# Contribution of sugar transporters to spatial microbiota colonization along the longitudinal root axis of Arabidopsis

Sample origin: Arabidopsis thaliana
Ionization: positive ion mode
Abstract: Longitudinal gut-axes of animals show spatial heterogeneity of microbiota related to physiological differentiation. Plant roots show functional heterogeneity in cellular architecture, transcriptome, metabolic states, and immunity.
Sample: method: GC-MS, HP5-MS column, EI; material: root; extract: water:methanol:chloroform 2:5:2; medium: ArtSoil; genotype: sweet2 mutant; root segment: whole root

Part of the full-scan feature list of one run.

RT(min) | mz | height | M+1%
16.86 | 150.1 | 1.0e4 | -
16.86 | 82.1 | 9.8e3 | -
16.86 | 109.1 | 9.5e3 | -
16.86 | 80.1 | 9.1e3 | -
16.86 | 135.1 | 9.0e3 | -
16.86 | 83.1 | 8.9e3 | -
16.86 | 97.1 | 8.8e3 | -
16.86 | 121.1 | 8.6e3 | -
16.86 | 94.1 | 8.1e3 | -
16.86 | 68.1 | 7.5e3 | -
16.86 | 93.0 | 7.3e3 | -
16.86 | 110.1 | 7.1e3 | -
16.86 | 178.1 | 6.7e3 | -
16.86 | 220.2 | 6.2e3 | -
16.86 | 136.1 | 6.2e3 | -
16.86 | 107.1 | 6.1e3 | -
16.86 | 155.1 | 5.8e3 | -
16.86 | 123.1 | 5.2e3 | -
16.86 | 229.2 | 5.0e3 | -
16.86 | 108.1 | 5.0e3 | -
16.86 | 164.1 | 4.6e3 | -
16.86 | 139.1 | 4.6e3 | -
16.86 | 122.1 | 4.5e3 | -
16.86 | 124.1 | 3.9e3 | -
16.86 | 137.1 | 3.6e3 | -
16.86 | 173.1 | 3.5e3 | -
16.86 | 163.0 | 3.4e3 | -
16.86 | 138.1 | 3.3e3 | -
16.86 | 187.1 | 3.1e3 | -
16.86 | 151.1 | 3.0e3 | -
16.86 | 201.1 | 2.8e3 | -
16.86 | 231.1 | 2.7e3 | -
16.86 | 247.1 | 2.6e3 | 20
16.86 | 179.1 | 2.5e3 | -
16.86 | 177.0 | 2.2e3 | -
16.86 | 165.0 | 2.2e3 | -
16.86 | 152.0 | 2.1e3 | -
16.86 | 262.2 | 1.4e4 | 28
16.86 | 146.1 | 3.0e3 | -
16.86 | 118.0 | 2.9e3 | -
16.86 | 234.1 | 2.3e3 | -
16.86 | 352.2 | 2.3e3 | 27
16.87 | 219.0 | 2.3e3 | -
16.89 | 199.1 | 3.1e3 | -
16.89 | 117.0 | 1.7e4 | -
16.89 | 339.3 | 1.5e4 | 34
16.89 | 98.0 | 3.8e3 | -
16.89 | 222.2 | 3.5e3 | -
16.89 | 264.2 | 2.9e3 | -
16.90 | 185.1 | 2.5e3 | -
16.91 | 314.3 | 1.7e4 | 27
16.91 | 160.0 | 3.7e3 | -
16.91 | 105.0 | 5.8e3 | -
16.91 | 146.1 | 2.8e3 | -
16.92 | 95.1 | 1.9e4 | -
16.92 | 93.1 | 1.4e4 | -
16.92 | 67.0 | 1.4e4 | -
16.92 | 108.1 | 1.3e4 | -
16.92 | 80.1 | 1.0e4 | -
16.92 | 107.1 | 9.6e3 | -
16.92 | 91.0 | 8.8e3 | -
16.92 | 121.1 | 8.5e3 | -
16.92 | 94.1 | 8.5e3 | -
16.92 | 135.1 | 8.2e3 | -
16.92 | 335.2 | 7.8e3 | 35
16.92 | 119.0 | 5.4e3 | -
16.92 | 136.1 | 5.1e3 | -
16.92 | 150.1 | 4.6e3 | -
16.92 | 173.1 | 4.3e3 | -
16.92 | 163.1 | 3.7e3 | -
16.92 | 143.0 | 2.7e3 | -
16.92 | 161.0 | 2.6e3 | -
16.92 | 61.0 | 2.4e3 | -
16.92 | 164.0 | 2.3e3 | -
16.92 | 120.0 | 2.1e3 | -
16.92 | 129.0 | 1.6e4 | -
16.92 | 122.1 | 6.2e3 | -
16.92 | 130.0 | 3.8e3 | -
16.92 | 116.0 | 3.3e3 | -
16.92 | 106.0 | 2.9e3 | -
16.92 | 159.0 | 2.8e3 | -
16.92 | 171.0 | 2.6e3 | -
16.92 | 92.0 | 2.5e3 | -
16.92 | 350.2 | 2.2e3 | -
16.93 | 101.0 | 4.5e3 | -
16.93 | 357.1 | 3.1e3 | 35
16.93 | 299.0 | 2.8e3 | 28
16.93 | 132.0 | 4.5e3 | -
16.93 | 264.2 | 3.4e3 | -
16.93 | 180.1 | 2.4e3 | -
16.93 | 339.3 | 1.4e4 | 31
16.93 | 84.0 | 3.7e3 | -
16.96 | 89.0 | 2.3e3 | -
16.96 | 217.1 | 1.7e4 | 23
16.96 | 262.1 | 5.3e3 | 28
16.96 | 393.2 | 4.0e3 | -
16.96 | 365.2 | 3.5e3 | 27
16.96 | 202.0 | 2.9e3 | -
16.96 | 277.1 | 2.8e3 | -
16.96 | 306.1 | 2.3e3 | -
